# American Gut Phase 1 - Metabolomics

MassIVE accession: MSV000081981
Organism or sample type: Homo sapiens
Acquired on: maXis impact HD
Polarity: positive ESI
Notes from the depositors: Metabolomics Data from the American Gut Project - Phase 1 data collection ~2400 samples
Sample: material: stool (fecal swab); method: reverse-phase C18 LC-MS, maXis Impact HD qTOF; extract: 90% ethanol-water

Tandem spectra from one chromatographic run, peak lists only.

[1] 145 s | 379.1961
76.0178 5
81.0697 7
105.0416 7
155.1173 5
161.0931 7
175.9752 5
185.9552 8
209.0509 8
218.0690 6
252.9796 11
253.0094 10
255.1197 5
258.9269 6
279.8786 12
302.1504 5
306.0920 5
306.8137 5
309.0660 10
310.1259 5
314.1398 5
347.1629 6
353.1664 6
359.0827 9
377.1446 40
377.1797 21
379.1964 100

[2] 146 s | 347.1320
86.0946 9
132.9590 11
170.0582 7
171.0642 11
175.1121 7
175.1371 7
178.1124 9
183.9503 9
190.0807 5
202.1183 8
212.0894 10
224.0342 6
225.1799 8
231.9948 9
238.0160 7
238.1331 9
244.1563 6
264.0197 8
275.1059 7
295.1075 6
303.0951 7
312.0373 7
331.1175 10
332.0719 9
345.1505 12
347.1336 100

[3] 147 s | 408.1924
207.0600 3
258.2095 3
275.1112 3
319.1428 6
320.1448 3
331.1781 3
350.1902 3
363.1613 11
364.1637 3
406.1933 5
408.1913 100

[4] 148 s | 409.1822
306.1651 1
331.1772 1
349.1833 1
350.1926 2
363.1661 2
407.1885 100
409.1840 76

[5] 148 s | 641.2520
89.0601 15
90.0624 1
133.0855 24
156.0108 10
157.0130 1
177.1116 11
221.1378 3
265.1662 1
271.0316 13
272.0344 2
283.1744 2
327.2076 1
371.2271 100
372.2303 18
373.2332 4

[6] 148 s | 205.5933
93.0567 5
101.1046 5
118.9991 5
121.1308 6
126.0451 23
128.9341 6
135.0259 5
137.0074 4
139.0519 38
141.0504 6
145.0162 24
148.0570 14
156.0119 8
161.0650 100
162.9985 5
163.0304 36
163.0557 5
170.9558 5
174.0712 4
181.0387 30
182.0109 6
183.0789 98
184.0778 10
188.0624 6
188.9404 6
188.9671 6
189.0426 18
190.0429 8

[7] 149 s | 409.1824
349.1830 10
350.1857 1
407.1883 100
409.1865 20

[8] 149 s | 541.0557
92.0484 1
108.0438 3
133.0868 1
156.0112 47
157.0175 3
177.9757 1
261.1080 1
270.9840 1
271.0312 100
271.1369 1
272.0363 12
273.0284 6
274.0313 1
311.1085 1
459.2768 3
491.0772 1

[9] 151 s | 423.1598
138.0121 2
203.0689 3
207.0550 2
239.1839 2
245.1135 2
247.0637 2
251.0823 2
277.0275 2
277.0963 2
279.0676 3
289.0948 1
294.0654 1
305.1594 3
306.1262 2
307.1601 2
321.1198 6
325.0752 2
332.1241 2
363.1611 16
364.0238 2
378.1962 1
378.9908 2
400.0564 2
405.1655 1
420.9895 2
421.1021 2
421.1665 100
423.1591 67

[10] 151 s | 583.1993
117.0695 2
160.0736 3
160.1192 3
167.0025 3
185.1317 3
204.9758 3
239.0885 3
239.1254 3
280.0381 3
282.0078 2
303.1657 3
377.0387 3
386.7685 3
390.2335 2
395.2474 2
400.9730 3
405.1142 3
408.1588 2
443.6814 2
463.2625 15
464.0535 3
481.2619 5
483.2673 4
555.0616 3
557.9785 2
567.2720 5
581.6794 2
583.2008 100

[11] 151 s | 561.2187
103.0379 4
142.0787 5
151.0052 4
155.0714 5
162.1269 4
233.0640 4
241.0887 13
242.0935 4
269.0652 5
304.9095 3
305.1618 4
308.0576 5
311.0241 4
359.1622 3
391.1140 3
403.1283 5
416.3499 5
438.0001 4
471.1639 3
481.2621 100
482.2675 30
483.2728 5
496.3167 3
503.0181 3
503.1292 4
558.1695 4
558.8282 4
559.2541 7

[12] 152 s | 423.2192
136.9728 2
144.0660 2
151.1130 2
207.0553 4
241.9727 2
285.1731 2
303.1221 2
305.1636 5
314.2136 2
349.1800 3
363.1580 12
364.1635 5
365.2249 3
365.2662 3
366.1460 2
380.1693 2
387.7829 3
390.1309 4
391.2006 6
392.1975 3
399.2386 3
406.0511 3
407.2433 2
420.1949 3
421.0097 2
421.1083 4
421.1670 100
423.2208 77
